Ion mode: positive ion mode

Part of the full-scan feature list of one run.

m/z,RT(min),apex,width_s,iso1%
267.903,0.20,3.0e1,22,-
138.976,0.32,4.1e1,9,-
297.081,0.36,3.4e1,11,-
141.991,0.39,4.1e1,12,-
144.965,0.39,3.1e1,19,-
141.960,0.43,8.4e1,37,-
116.957,0.46,3.4e1,23,-
186.975,0.49,1.3e2,6,-
138.977,0.49,4.5e1,14,-
297.084,0.51,2.9e1,8,-
100.965,0.54,3.7e1,23,-
128.956,0.54,3.2e1,11,-
114.962,0.60,6.1e1,12,-
223.990,0.71,4.3e2,5,-
214.919,0.71,2.2e2,4,-
125.988,0.71,2.0e2,4,-
128.021,0.71,1.4e2,5,-
524.907,0.71,4.4e1,4,-
226.990,0.71,3.4e1,5,-
198.939,0.73,5.7e2,5,21
182.963,0.73,5.1e2,4,-
112.009,0.73,3.1e2,5,-
111.013,0.73,3.0e2,5,-
184.966,0.73,2.1e2,4,-
183.966,0.73,1.8e2,4,-
146.167,0.73,1.5e2,5,-
143.963,0.73,1.1e2,7,-
149.957,0.73,3.4e1,5,-
131.132,0.75,7.0e1,4,-
184.076,0.83,3.1e2,4,-
134.048,0.83,2.8e2,3,-
304.153,0.83,1.9e2,4,-
133.065,0.83,1.1e2,3,-
102.055,0.85,3.3e2,4,-
131.057,0.85,1.3e2,4,-
130.049,0.87,5.3e2,6,-
455.118,0.90,1.9e2,4,-
381.080,0.94,5.4e2,4,-
476.162,0.94,1.4e2,3,-
116.072,0.95,1.6e2,5,-
145.052,0.95,1.1e2,6,-
127.040,0.95,1.1e2,5,-
115.041,0.95,3.2e1,5,-
189.041,0.95,3.1e1,6,-
281.052,0.95,3.0e1,9,-
575.067,0.97,6.7e1,4,-
157.016,0.97,3.8e1,12,-
437.002,0.97,3.3e1,8,-
533.067,0.99,1.4e2,5,-
371.001,0.99,5.8e1,8,-
129.020,0.99,5.6e1,16,-
410.994,0.99,4.4e1,5,-
324.972,1.00,4.0e2,10,-
177.040,1.00,3.3e2,15,-
326.969,1.00,1.9e2,9,-
396.994,1.00,1.7e2,9,-
250.972,1.00,1.3e2,11,-
364.984,1.00,9.2e1,12,24
501.003,1.00,8.1e1,6,-
306.963,1.00,4.1e1,6,-
317.977,1.02,4.2e1,10,-
319.984,1.02,3.7e1,7,-
310.973,1.02,2.8e1,17,-
328.972,1.04,4.3e1,7,-
308.972,1.04,4.1e1,8,-
367.987,1.04,4.0e1,9,-
231.976,1.05,1.9e2,11,-
273.978,1.05,5.3e1,9,-
187.982,1.05,4.7e1,13,-
449.858,1.07,3.4e1,8,-
328.966,1.09,5.0e1,4,-
275.980,1.09,3.0e1,9,-
141.990,1.09,3.0e1,13,-
236.958,1.11,9.7e1,10,-
233.972,1.11,9.4e1,12,-
277.974,1.11,5.5e1,11,-
452.852,1.11,5.2e1,8,-
325.976,1.11,4.0e1,7,-
336.972,1.11,3.7e1,10,-
450.847,1.11,3.6e1,8,-
451.850,1.11,3.0e1,7,-
147.075,1.11,3.0e1,5,-
169.977,1.12,5.1e1,12,-
185.974,1.14,4.1e1,7,-
141.018,1.17,2.2e2,15,-
408.996,1.17,1.4e2,7,-
271.969,1.17,8.8e1,13,-
290.980,1.17,3.9e1,9,-
158.985,1.17,3.6e1,9,-
271.973,1.19,1.1e2,17,-
278.968,1.19,6.2e1,13,-
292.984,1.19,4.5e1,4,-
439.002,1.19,3.9e1,5,-
270.975,1.19,3.3e1,15,-
227.979,1.19,3.1e1,7,-
203.983,1.19,2.8e1,9,-
139.990,1.21,7.1e1,19,-
157.980,1.21,3.4e1,6,-
231.980,1.22,4.2e1,7,-
143.961,1.24,3.0e2,23,7
101.967,1.24,1.2e2,19,-
186.980,1.24,7.3e1,14,-
141.959,1.24,5.4e1,16,-
125.970,1.24,3.4e1,13,-
118.088,1.26,1.5e2,6,-
142.992,1.26,4.5e1,16,-
479.962,1.28,5.5e2,4,-
481.957,1.28,3.2e2,4,-
130.087,1.28,2.3e2,7,-
344.085,1.28,1.8e2,5,-
453.956,1.28,3.5e1,5,-
348.070,1.29,1.2e2,5,-
131.094,1.29,7.5e1,3,-
141.987,1.29,3.4e1,8,-
140.954,1.29,3.3e1,11,-
145.956,1.31,1.5e2,19,15
184.988,1.31,1.3e2,23,-
141.963,1.31,6.8e1,10,-
297.083,1.31,2.8e1,29,-
117.964,1.33,4.3e1,11,-
100.509,1.33,3.2e1,23,-
114.961,1.34,4.8e1,17,-
145.053,1.34,3.3e1,8,-
493.978,1.36,6.9e2,9,23
178.037,1.36,1.0e2,6,-
281.055,1.36,2.9e1,32,-
414.025,1.38,1.1e2,8,-
497.972,1.38,9.4e1,8,-
411.013,1.38,8.2e1,9,-
416.018,1.38,6.0e1,9,-
465.969,1.38,5.2e1,8,-
491.982,1.38,5.0e1,11,-
700.017,1.38,3.3e1,11,-
928.024,1.39,2.0e2,5,58
251.970,1.39,8.6e1,8,-
467.969,1.39,7.6e1,7,-
853.069,1.39,7.3e1,4,-
292.992,1.39,4.3e1,9,-
133.034,1.39,4.2e1,6,-
476.014,1.39,3.9e1,5,-
358.101,1.41,8.8e3,3,9
745.143,1.41,5.5e3,3,22
795.152,1.41,2.6e3,4,31
308.088,1.41,1.5e3,4,-
931.027,1.41,7.5e2,3,-
933.022,1.41,5.3e2,3,-
438.057,1.41,4.9e2,4,-
198.045,1.41,4.5e2,4,-
197.051,1.41,4.4e2,3,-
309.097,1.41,3.2e2,4,-
482.110,1.41,2.6e2,11,23
146.064,1.41,2.4e2,4,-
935.021,1.41,2.0e2,3,-
128.053,1.41,1.6e2,7,-
310.090,1.41,1.6e2,7,-
664.117,1.41,9.6e1,4,-
851.065,1.41,8.9e1,4,-
150.060,1.41,6.5e1,4,-
101.046,1.41,4.8e1,5,-
129.062,1.41,4.4e1,3,-
464.974,1.41,3.8e1,9,-
686.004,1.43,5.6e2,4,-
289.981,1.43,1.0e2,6,-
443.992,1.43,1.0e2,6,-
532.981,1.43,8.5e1,8,-
683.999,1.43,6.3e1,3,-
253.965,1.43,3.5e1,9,-
157.978,1.45,9.8e1,6,-
159.971,1.45,5.9e1,7,-
123.058,1.45,3.9e1,3,-
332.136,1.48,8.2e1,4,-
138.981,1.48,4.4e1,10,-
100.510,1.50,1.0e2,7,-
270.099,1.50,8.6e1,5,-
137.965,1.53,3.9e1,11,-
182.962,1.55,4.7e1,9,-
217.959,1.55,4.5e1,7,-
140.956,1.55,4.4e1,13,-
213.965,1.56,5.8e2,6,-
254.992,1.56,4.8e2,5,-
256.983,1.56,2.8e2,5,-
215.962,1.56,2.8e2,5,-
255.999,1.56,5.6e1,5,-
169.977,1.56,5.4e1,5,-
231.978,1.56,4.9e1,7,-
211.963,1.56,4.1e1,7,-
228.969,1.58,9.4e1,5,-
185.983,1.58,3.1e1,8,-
186.977,1.70,1.1e2,11,-
281.052,1.70,2.8e1,13,-
142.993,1.72,6.8e1,20,-
137.964,1.72,3.9e1,7,-
116.954,1.72,3.2e1,12,-
154.969,1.73,6.2e1,36,-
141.988,1.73,5.2e1,8,-
139.990,1.75,8.7e1,83,-
140.997,1.77,1.2e2,61,-
143.960,1.79,4.1e2,49,-
145.956,1.79,2.0e2,37,10
101.967,1.79,1.5e2,32,-
